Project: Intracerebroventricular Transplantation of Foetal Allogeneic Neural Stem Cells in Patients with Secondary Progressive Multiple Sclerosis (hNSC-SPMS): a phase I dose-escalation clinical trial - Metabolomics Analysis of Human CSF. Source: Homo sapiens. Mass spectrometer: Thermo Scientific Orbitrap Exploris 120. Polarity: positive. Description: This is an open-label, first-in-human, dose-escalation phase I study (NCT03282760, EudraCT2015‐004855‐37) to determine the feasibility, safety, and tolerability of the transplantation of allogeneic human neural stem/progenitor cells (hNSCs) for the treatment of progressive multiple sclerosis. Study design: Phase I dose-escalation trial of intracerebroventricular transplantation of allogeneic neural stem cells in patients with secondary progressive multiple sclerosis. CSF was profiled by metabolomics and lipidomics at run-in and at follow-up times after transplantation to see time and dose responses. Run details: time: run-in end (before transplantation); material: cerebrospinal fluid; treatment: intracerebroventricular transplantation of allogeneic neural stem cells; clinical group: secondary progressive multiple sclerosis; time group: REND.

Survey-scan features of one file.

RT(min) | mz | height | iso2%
0.67 | 224.8649 | 6.8e5 | -
0.67 | 291.1931 | 2.2e5 | -
0.67 | 259.0277 | 1.6e5 | -
0.67 | 270.7976 | 8.0e5 | -
0.67 | 98.9190 | 7.1e5 | -
0.67 | 274.7917 | 5.4e5 | -
0.67 | 225.0345 | 4.6e5 | -
0.67 | 142.9006 | 3.5e5 | -
0.67 | 212.8389 | 3.2e5 | -
0.67 | 112.8959 | 1.7e5 | -
0.67 | 150.0137 | 1.4e5 | -
0.68 | 552.6053 | 8.0e5 | -
0.68 | 778.4487 | 8.0e5 | -
0.68 | 436.6877 | 7.8e5 | -
0.68 | 610.5637 | 7.8e5 | -
0.68 | 151.0477 | 7.7e5 | -
0.68 | 306.9575 | 7.3e5 | -
0.68 | 188.1393 | 7.2e5 | -
0.68 | 330.7533 | 7.1e5 | -
0.68 | 506.6263 | 7.1e5 | -
0.68 | 786.4368 | 6.9e5 | -
0.68 | 544.6170 | 6.8e5 | -
0.68 | 366.9131 | 6.7e5 | -
0.68 | 364.9161 | 6.6e5 | -
0.68 | 844.5914 | 6.3e5 | -
0.68 | 450.6649 | 5.9e5 | -
0.68 | 152.0318 | 5.8e5 | -
0.68 | 308.9546 | 5.7e5 | -
0.68 | 482.8305 | 5.6e5 | -
0.68 | 424.8719 | 5.6e5 | -
0.68 | 504.6293 | 5.5e5 | -
0.68 | 846.5882 | 5.3e5 | -
0.68 | 508.6236 | 5.1e5 | -
0.68 | 386.7148 | 4.9e5 | -
0.68 | 378.7291 | 4.5e5 | -
0.68 | 422.8748 | 4.4e5 | -
0.68 | 566.5820 | 4.3e5 | -
0.68 | 562.5879 | 4.2e5 | -
0.68 | 444.6735 | 4.0e5 | -
0.68 | 540.7893 | 3.7e5 | -
0.68 | 328.7563 | 3.7e5 | -
0.68 | 250.9959 | 3.6e5 | -
0.68 | 316.9863 | 3.6e5 | -
0.68 | 484.8275 | 3.4e5 | -
0.68 | 214.8360 | 3.2e5 | -
0.68 | 600.7449 | 3.2e5 | -
0.68 | 185.0322 | 3.2e5 | -
0.68 | 542.7863 | 2.5e5 | -
0.68 | 598.7478 | 2.5e5 | -
0.68 | 504.8718 | 2.4e5 | -
0.68 | 426.8687 | 2.3e5 | -
0.68 | 368.9102 | 2.2e5 | -
0.68 | 656.7065 | 2.2e5 | -
0.68 | 602.7420 | 1.7e5 | -
0.68 | 328.9986 | 1.7e5 | -
0.68 | 177.0245 | 1.0e5 | -
0.68 | 552.8015 | 8.3e5 | -
0.68 | 380.9226 | 8.2e5 | -
0.68 | 612.7571 | 8.1e5 | -
0.68 | 610.7601 | 8.1e5 | -
0.68 | 668.7188 | 7.7e5 | -
0.68 | 164.0293 | 6.7e5 | -
0.68 | 554.7983 | 6.4e5 | -
0.68 | 145.0492 | 6.2e5 | -
0.68 | 672.7132 | 5.6e5 | -
0.68 | 728.6744 | 4.7e5 | -
0.68 | 176.1029 | 4.1e5 | -
0.68 | 614.7544 | 4.0e5 | -
0.68 | 788.6302 | 3.8e5 | -
0.68 | 550.8045 | 3.7e5 | -
0.68 | 730.6714 | 3.7e5 | -
0.68 | 848.5859 | 3.6e5 | -
0.68 | 608.7633 | 3.2e5 | -
0.68 | 119.0852 | 3.0e5 | -
0.68 | 198.0848 | 2.8e5 | -
0.68 | 510.8169 | 2.6e5 | -
0.68 | 556.7955 | 2.6e5 | -
0.68 | 674.7097 | 2.5e5 | -
0.68 | 508.8195 | 1.4e5 | -
0.68 | 337.9054 | 1.3e5 | -
0.68 | 220.0667 | 1.0e5 | -
0.68 | 169.9857 | 9.9e4 | -
0.69 | 261.0112 | 6.4e5 | -
0.69 | 499.0333 | 4.7e5 | -
0.69 | 103.0391 | 3.4e5 | -
0.69 | 436.8841 | 3.4e5 | -
0.69 | 616.9474 | 3.2e5 | -
0.69 | 102.0551 | 3.1e5 | -
0.69 | 115.0634 | 2.6e5 | -
0.69 | 117.0548 | 2.2e5 | -
0.69 | 101.0963 | 1.9e5 | -
0.69 | 85.0285 | 1.9e5 | -
0.69 | 263.0083 | 1.9e5 | -
0.69 | 341.2685 | 1.2e5 | -
0.69 | 115.0391 | 1.1e5 | -
0.69 | 84.0808 | 1.1e5 | -
0.69 | 231.1451 | 6.8e5 | -
0.69 | 127.0391 | 4.5e5 | -
0.69 | 184.0943 | 3.6e5 | -
0.69 | 501.0303 | 3.1e5 | -
0.69 | 276.1189 | 3.0e5 | -
0.69 | 87.0805 | 2.8e5 | -
0.69 | 87.0441 | 2.4e5 | -
0.69 | 211.0188 | 2.3e5 | -
0.69 | 156.0421 | 1.7e5 | -
0.69 | 335.0948 | 1.7e5 | -
0.69 | 163.0602 | 1.6e5 | -
0.69 | 429.0623 | 1.5e5 | -
0.69 | 99.0442 | 1.5e5 | -
0.69 | 255.0971 | 1.2e5 | -
0.69 | 149.0449 | 8.3e4 | -
0.69 | 340.9516 | 7.3e4 | -
0.70 | 249.1557 | 8.2e5 | -
0.70 | 332.0952 | 8.1e5 | -
0.70 | 310.1132 | 5.5e5 | -
0.70 | 354.0771 | 3.7e5 | -
0.70 | 233.0631 | 2.4e5 | -
0.70 | 170.0326 | 2.3e5 | -
0.70 | 412.0360 | 1.7e5 | -
0.70 | 277.0894 | 1.1e5 | -
0.70 | 187.0577 | 4.3e5 | -
0.70 | 131.1180 | 1.9e5 | -
0.70 | 235.0789 | 1.6e5 | -
0.70 | 246.1084 | 1.5e5 | -
0.70 | 186.0760 | 1.1e5 | -
0.70 | 579.1713 | 1.0e5 | -
0.70 | 406.1320 | 8.0e4 | -
0.70 | 110.0602 | 7.3e4 | -
0.71 | 282.1196 | 8.0e5 | -
0.71 | 327.0798 | 7.8e5 | -
0.71 | 384.1149 | 7.3e5 | -
0.71 | 305.0978 | 6.8e5 | -
0.71 | 276.1441 | 6.3e5 | -
0.71 | 274.0921 | 4.9e5 | -
0.71 | 283.1400 | 4.4e5 | -
0.71 | 247.0924 | 4.3e5 | -
0.71 | 314.0845 | 4.3e5 | -
0.71 | 141.0183 | 3.9e5 | -
0.71 | 247.1288 | 3.8e5 | -
0.71 | 257.0743 | 3.6e5 | -
0.71 | 560.0989 | 3.6e5 | -
0.71 | 186.1124 | 3.3e5 | -
0.71 | 158.1175 | 3.3e5 | -
0.71 | 281.5543 | 3.2e5 | -
0.71 | 233.1132 | 3.2e5 | -
0.71 | 558.0968 | 3.1e5 | -
0.71 | 194.1175 | 2.6e5 | -
0.71 | 188.1281 | 2.5e5 | -
0.71 | 224.1281 | 2.3e5 | -
0.71 | 246.0906 | 2.1e5 | -
0.71 | 248.9761 | 1.7e5 | -
0.71 | 269.0742 | 1.4e5 | -
0.71 | 295.0593 | 1.4e5 | -
0.71 | 144.9822 | 8.0e5 | -
0.71 | 267.0587 | 7.8e5 | -
0.71 | 232.1542 | 7.5e5 | -
0.71 | 159.0277 | 6.8e5 | -
0.71 | 245.0768 | 5.7e5 | -
0.71 | 439.0435 | 4.8e5 | -
0.71 | 137.0458 | 4.7e5 | -
0.71 | 211.0688 | 4.4e5 | -
0.71 | 157.0971 | 4.2e5 | -
0.71 | 291.0699 | 4.1e5 | -
0.71 | 153.0407 | 4.1e5 | -
0.71 | 148.0604 | 3.9e5 | -
0.71 | 212.9994 | 3.8e5 | -
0.71 | 252.9720 | 3.6e5 | -
0.71 | 146.9803 | 3.3e5 | -
0.71 | 171.1127 | 3.2e5 | -
0.71 | 189.0733 | 3.1e5 | -
0.71 | 562.1016 | 2.9e5 | -
0.71 | 279.5518 | 2.8e5 | -
0.71 | 153.0658 | 2.6e5 | -
0.71 | 167.0558 | 2.6e5 | -
0.71 | 94.0653 | 2.2e5 | -
0.71 | 151.0965 | 2.2e5 | -
0.71 | 148.0968 | 2.2e5 | -
0.71 | 559.0991 | 2.1e5 | -
0.71 | 102.1279 | 2.0e5 | -
0.71 | 152.0473 | 2.0e5 | -
0.71 | 148.0427 | 1.9e5 | -
0.71 | 280.0529 | 1.9e5 | -
0.71 | 133.0318 | 1.9e5 | -
0.71 | 557.0972 | 1.8e5 | -
0.71 | 278.1245 | 1.7e5 | -
0.71 | 226.0451 | 1.6e5 | -
0.71 | 349.0617 | 1.5e5 | -
0.71 | 108.0810 | 1.4e5 | -
0.71 | 115.0503 | 1.4e5 | -
0.71 | 272.9551 | 1.4e5 | -
0.71 | 113.0347 | 1.3e5 | -
0.71 | 172.1331 | 1.3e5 | -
0.71 | 174.1124 | 1.1e5 | -
0.71 | 159.1128 | 1.1e5 | -
0.71 | 152.0706 | 8.5e4 | -
0.71 | 158.1539 | 8.2e4 | -
0.71 | 143.0815 | 5.9e4 | -
0.71 | 135.0029 | 5.2e5 | -
0.71 | 141.9586 | 3.2e5 | -
0.71 | 96.0446 | 3.1e5 | -
0.71 | 114.0551 | 3.1e5 | -
0.71 | 182.9851 | 3.0e5 | -
0.71 | 250.0379 | 2.7e5 | -
0.71 | 191.9621 | 2.0e5 | -
0.71 | 128.0707 | 1.9e5 | -
0.71 | 90.5259 | 1.5e5 | -
0.71 | 129.0547 | 1.4e5 | -
0.71 | 318.9358 | 1.2e5 | -
0.71 | 158.0812 | 9.5e4 | -
0.71 | 231.0838 | 9.4e4 | -
0.71 | 187.0964 | 8.2e4 | -
0.71 | 193.9591 | 8.1e4 | -
0.71 | 270.9664 | 7.9e4 | -
0.71 | 199.1805 | 7.8e4 | -
0.71 | 634.1510 | 6.4e4 | -
0.72 | 84.0445 | 6.2e5 | -
0.72 | 132.9873 | 4.7e5 | -
0.72 | 361.2222 | 3.4e5 | -
0.72 | 265.9980 | 3.1e5 | -
0.72 | 269.2111 | 2.8e5 | -
0.72 | 297.2425 | 2.3e5 | -
0.72 | 593.1581 | 1.9e5 | -
0.72 | 253.2162 | 1.8e5 | -
0.72 | 230.0213 | 1.4e5 | -
0.72 | 124.0394 | 1.3e5 | -
0.72 | 143.0338 | 1.3e5 | -
0.72 | 168.0637 | 1.1e5 | -
0.72 | 267.9951 | 1.0e5 | -
0.72 | 88.0758 | 7.6e4 | -
0.72 | 405.1067 | 7.0e4 | -
0.72 | 100.0395 | 5.9e4 | -
0.72 | 265.0232 | 5.8e4 | -
0.72 | 181.0719 | 5.2e5 | -
0.72 | 240.1805 | 1.4e5 | -
0.72 | 187.1263 | 7.0e4 | -
0.72 | 441.1886 | 6.7e4 | -
0.73 | 447.1165 | 1.5e5 | -
0.73 | 188.0705 | 9.4e4 | -
0.73 | 372.7380 | 8.6e4 | -
0.73 | 314.7794 | 7.9e4 | -
0.73 | 374.7351 | 6.6e4 | -
0.73 | 316.7765 | 6.5e4 | -
0.73 | 492.8458 | 6.3e4 | -
0.73 | 380.9227 | 5.4e4 | -
0.73 | 430.6967 | 5.3e4 | -
0.73 | 477.1464 | 3.2e5 | 19
0.73 | 239.1489 | 2.9e5 | -
0.73 | 285.2424 | 1.4e5 | -
0.73 | 205.0971 | 1.1e5 | -
0.74 | 582.2076 | 1.0e5 | 25
0.75 | 185.1284 | 8.0e4 | -
0.75 | 656.2265 | 5.4e4 | -
0.75 | 476.3220 | 1.3e5 | -
0.77 | 322.7378 | 8.2e4 | -
0.77 | 312.7823 | 5.3e4 | -
0.77 | 324.7347 | 1.2e5 | -
0.77 | 176.9519 | 5.3e4 | -
0.78 | 99.5124 | 3.9e5 | -
0.78 | 258.9801 | 1.4e5 | -
0.78 | 264.7791 | 8.9e4 | -
0.78 | 189.8883 | 1.0e5 | -
0.78 | 175.0899 | 7.1e4 | -
0.78 | 191.8854 | 6.8e4 | -
0.78 | 384.6904 | 6.1e4 | -
0.79 | 236.9982 | 4.5e5 | -
0.79 | 206.8204 | 1.4e5 | -
0.79 | 266.7760 | 1.1e5 | -
0.79 | 326.7316 | 8.0e4 | -
0.79 | 190.9669 | 5.1e4 | -
0.79 | 176.9539 | 5.0e4 | -
0.79 | 208.8175 | 1.2e5 | -
0.79 | 382.6934 | 7.6e4 | -
0.80 | 151.9374 | 1.6e5 | -
0.80 | 213.9829 | 9.3e4 | -
0.80 | 189.9717 | 6.4e4 | -
0.80 | 316.9388 | 6.3e4 | -
0.80 | 300.8258 | 4.9e4 | -
0.80 | 129.9345 | 4.7e4 | -
0.80 | 149.9404 | 4.7e5 | -
0.80 | 170.9610 | 1.9e5 | -
0.80 | 304.9122 | 5.3e4 | -
0.80 | 131.9299 | 5.9e5 | -
0.80 | 133.9269 | 2.0e5 | -
0.80 | 173.9568 | 7.9e4 | -
0.80 | 175.9543 | 5.8e4 | -
0.81 | 107.0198 | 9.7e4 | -
0.81 | 163.9560 | 5.5e4 | -
0.81 | 180.9505 | 5.2e4 | -
0.81 | 138.5119 | 4.8e4 | -
0.81 | 145.9899 | 2.2e5 | -
0.81 | 99.0099 | 1.7e5 | -
0.81 | 73.5318 | 1.4e5 | -
0.81 | 169.0059 | 1.2e5 | -
0.81 | 151.0353 | 9.8e4 | -
0.81 | 134.0393 | 7.8e4 | -
0.81 | 83.5359 | 7.2e4 | -
0.81 | 308.8578 | 7.1e4 | -
0.81 | 143.0396 | 7.1e4 | -
0.81 | 298.8290 | 6.0e4 | -
0.81 | 159.0252 | 4.7e4 | -
0.82 | 82.5371 | 6.8e5 | -
0.82 | 105.5201 | 4.1e5 | -
0.82 | 127.9795 | 4.0e5 | -
0.82 | 140.9958 | 8.7e4 | -
0.82 | 157.0095 | 6.7e4 | -
0.82 | 109.5218 | 6.5e4 | -
0.82 | 106.5202 | 6.1e4 | -
0.82 | 108.0151 | 2.2e5 | -
0.82 | 94.0452 | 1.9e5 | -
0.82 | 168.9825 | 1.1e5 | -
0.82 | 111.5193 | 1.0e5 | -
0.82 | 110.5188 | 7.1e4 | -
0.83 | 110.5219 | 3.2e5 | -
0.83 | 110.5205 | 9.7e4 | -
0.83 | 125.9864 | 9.6e4 | -
0.83 | 83.0375 | 7.2e4 | -
0.83 | 178.9907 | 6.9e4 | -
0.83 | 145.0353 | 5.2e4 | -
0.83 | 120.0237 | 5.0e4 | -
0.83 | 96.5150 | 4.9e4 | -
0.84 | 186.9927 | 1.2e5 | -
0.84 | 280.9954 | 4.7e4 | -
0.84 | 155.9934 | 4.7e4 | -
0.84 | 182.0291 | 9.8e4 | -
0.84 | 119.0294 | 7.9e4 | -
0.84 | 113.0711 | 5.4e4 | -
0.85 | 100.0114 | 3.4e5 | -
0.85 | 271.9852 | 9.6e4 | -
0.85 | 186.0086 | 5.3e4 | -
0.86 | 214.0035 | 6.4e4 | -
0.86 | 162.9927 | 5.0e4 | -
0.86 | 193.9300 | 4.7e4 | -
0.86 | 190.9875 | 1.5e5 | -
0.86 | 137.9875 | 1.0e5 | -
0.86 | 184.4854 | 4.9e4 | -
0.86 | 119.0294 | 4.9e4 | -
0.87 | 142.9664 | 9.0e4 | -
0.87 | 170.9816 | 8.9e4 | -
0.87 | 126.9717 | 1.3e5 | -
0.88 | 178.9750 | 6.2e4 | -
0.88 | 101.0113 | 4.7e4 | -
0.89 | 160.9643 | 1.2e5 | -
0.89 | 128.9509 | 9.3e4 | -
0.89 | 365.1935 | 5.0e4 | -
0.89 | 204.1230 | 5.7e5 | -
0.89 | 173.9848 | 7.0e4 | -
0.89 | 185.9832 | 6.9e4 | -
0.89 | 508.1887 | 6.6e4 | -
0.89 | 173.0420 | 1.6e5 | -
0.89 | 353.2663 | 1.0e5 | -
0.89 | 161.9696 | 7.7e4 | -
0.89 | 128.0194 | 5.0e4 | -
0.90 | 268.9604 | 8.4e4 | -
0.90 | 135.0030 | 7.9e4 | -
0.90 | 169.9773 | 6.1e4 | -
0.90 | 414.9819 | 1.4e5 | -
0.90 | 230.9825 | 1.3e5 | -
0.91 | 137.0459 | 5.8e5 | -
0.91 | 372.1005 | 4.2e5 | -
0.91 | 133.0319 | 3.1e5 | -
0.91 | 229.1547 | 3.0e5 | -
0.91 | 247.1289 | 2.9e5 | -
0.91 | 104.0531 | 1.1e5 | -
0.91 | 148.0427 | 8.4e4 | -
0.91 | 275.0087 | 6.0e4 | -
0.91 | 251.9927 | 5.7e4 | -
0.91 | 146.0271 | 5.4e4 | -
0.91 | 335.9775 | 6.2e5 | -
0.91 | 175.0237 | 5.5e5 | -
0.91 | 193.0343 | 5.3e5 | -
0.91 | 147.0288 | 5.1e5 | -
0.91 | 230.9902 | 4.9e5 | -
0.91 | 285.9848 | 4.7e5 | -
0.91 | 262.1285 | 3.4e5 | -
0.91 | 157.0131 | 3.3e5 | -
0.91 | 212.0077 | 3.3e5 | -
0.91 | 233.9821 | 3.2e5 | -
0.91 | 236.9982 | 2.9e5 | -
0.91 | 291.9760 | 2.5e5 | -
0.91 | 152.0473 | 2.4e5 | -
0.91 | 246.9534 | 2.2e5 | -
0.91 | 145.5128 | 2.2e5 | -
0.91 | 292.9591 | 2.1e5 | -
0.91 | 241.1546 | 2.0e5 | -
0.91 | 205.0287 | 2.0e5 | -
0.91 | 460.9628 | 1.6e5 | -
0.91 | 139.0026 | 1.6e5 | -
0.91 | 295.9743 | 1.6e5 | -
0.91 | 153.4989 | 1.6e5 | -
0.91 | 140.9872 | 1.5e5 | -
0.91 | 166.0532 | 1.5e5 | -
0.91 | 306.9860 | 1.5e5 | -
0.91 | 269.9696 | 1.4e5 | -
0.91 | 307.0240 | 1.4e5 | -
0.91 | 282.9302 | 1.4e5 | -
0.91 | 328.9835 | 1.2e5 | -
0.91 | 290.9783 | 1.1e5 | -
0.91 | 429.0251 | 1.1e5 | -
0.91 | 225.9797 | 9.7e4 | -
0.91 | 282.2791 | 9.3e4 | -
